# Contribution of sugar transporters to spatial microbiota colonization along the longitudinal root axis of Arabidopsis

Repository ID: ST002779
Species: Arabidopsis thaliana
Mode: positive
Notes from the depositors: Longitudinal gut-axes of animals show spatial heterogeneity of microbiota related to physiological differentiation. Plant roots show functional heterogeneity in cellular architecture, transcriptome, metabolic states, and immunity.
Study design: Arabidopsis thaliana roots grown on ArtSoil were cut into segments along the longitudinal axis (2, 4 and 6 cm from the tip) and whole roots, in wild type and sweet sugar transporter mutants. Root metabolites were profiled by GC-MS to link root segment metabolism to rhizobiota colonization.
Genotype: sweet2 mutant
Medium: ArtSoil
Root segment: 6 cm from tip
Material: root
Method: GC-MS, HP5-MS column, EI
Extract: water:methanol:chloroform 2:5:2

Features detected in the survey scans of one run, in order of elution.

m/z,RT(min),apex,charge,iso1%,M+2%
169.0,22.75,2.9e3,1,21,-
156.0,22.75,2.8e3,-,-,-
243.1,22.75,2.7e3,-,-,-
130.0,22.75,1.7e3,-,-,-
305.1,22.75,1.1e3,-,-,-
285.0,22.86,1.2e3,-,-,-
339.0,22.87,2.9e3,-,-,-
324.9,22.87,5.0e3,-,-,-
145.0,22.87,3.1e3,-,-,-
280.0,22.87,2.5e3,-,-,-
417.0,22.87,2.5e3,1,36,16
475.0,22.87,2.2e3,-,-,-
219.0,22.87,2.1e3,-,-,-
299.0,22.87,1.6e3,1,26,-
339.9,22.87,1.2e3,-,-,-
415.1,22.87,6.7e3,1,42,-
265.0,22.87,6.4e3,-,-,-
401.0,22.87,6.2e3,1,43,-
343.0,22.87,5.5e3,-,-,-
505.1,22.87,5.3e3,1,47,22
205.0,22.87,5.0e3,-,-,-
279.1,22.87,3.9e3,-,-,-
489.0,22.87,2.0e3,1,40,-
460.9,22.87,1.8e3,1,49,-
353.0,22.87,1.7e3,-,-,-
577.2,22.87,1.6e3,1,49,-
413.0,22.87,1.5e3,-,-,-
87.9,22.87,1.3e3,-,-,-
477.0,22.87,1.2e3,1,37,-
399.0,22.88,2.5e3,-,-,-
399.9,22.88,1.2e3,-,-,-
88.0,22.88,1.1e3,-,-,-
403.0,22.88,2.5e3,1,35,-
313.0,22.88,1.3e3,-,-,-
235.0,22.88,1.2e3,-,-,-
325.9,22.88,1.7e3,-,-,-
181.0,22.90,1.1e3,-,-,-
87.9,23.07,1.2e3,-,-,-
156.9,23.18,1.3e3,-,-,-
297.1,23.20,4.7e3,1,29,-
232.0,23.20,2.4e3,-,-,-
215.1,23.31,1.3e3,-,-,-
162.0,23.31,1.2e3,-,-,-
67.0,23.31,2.7e3,-,-,-
130.0,23.31,2.2e3,-,-,-
146.0,23.31,2.0e3,-,-,-
181.0,23.31,1.3e3,-,-,-
108.0,23.31,1.2e3,-,-,-
343.2,23.32,8.4e3,1,31,-
95.1,23.32,5.1e3,-,-,-
145.0,23.32,3.6e3,-,-,-
367.3,23.32,3.4e3,1,26,20
107.0,23.32,3.3e3,-,-,-
93.0,23.32,2.3e3,-,-,-
157.0,23.32,2.2e3,-,-,-
108.1,23.32,1.2e3,-,-,-
382.4,23.32,7.4e3,1,38,10
121.0,23.32,4.0e3,-,-,-
109.0,23.32,3.1e3,-,-,-
161.0,23.32,3.0e3,-,-,-
472.4,23.32,2.9e3,1,40,-
143.0,23.32,2.5e3,-,-,-
261.2,23.32,2.0e3,1,30,-
213.1,23.32,1.8e3,-,-,-
155.0,23.32,1.7e3,-,-,-
173.0,23.32,1.6e3,-,-,-
118.0,23.32,1.3e3,-,-,-
201.1,23.32,1.3e3,-,-,-
229.1,23.32,1.2e3,-,-,-
199.0,23.32,1.1e3,-,-,-
273.1,23.32,1.1e3,-,-,-
175.0,23.32,1.7e3,-,-,-
151.0,23.32,1.6e3,-,-,-
257.1,23.33,4.3e3,-,-,-
159.0,23.33,3.3e3,-,-,-
120.0,23.33,2.2e3,-,-,-
160.1,23.33,1.9e3,-,-,-
203.0,23.33,1.6e3,-,-,-
361.1,23.33,1.5e3,-,-,-
169.0,23.33,1.5e3,-,-,-
233.1,23.33,1.4e3,-,-,-
166.0,23.33,1.1e3,-,-,-
243.0,23.33,1.4e3,-,-,-
258.1,23.34,3.3e3,-,-,-
232.1,23.34,3.1e3,-,-,-
259.1,23.34,1.8e3,-,-,-
156.9,23.38,1.4e3,-,-,-
295.0,23.38,2.1e3,-,-,-
369.1,23.38,1.1e3,-,-,-
239.1,23.41,2.5e3,-,-,-
121.0,23.51,2.9e3,-,-,-
82.1,23.51,2.0e3,-,-,-
143.0,23.51,2.5e3,-,-,-
215.1,23.51,2.5e3,-,-,-
84.0,23.51,2.1e3,-,-,-
108.0,23.51,1.4e3,-,-,-
171.0,23.51,1.2e3,-,-,-
295.1,23.51,1.2e3,-,-,-
255.1,23.51,8.8e3,1,23,21
145.0,23.51,4.7e3,-,-,-
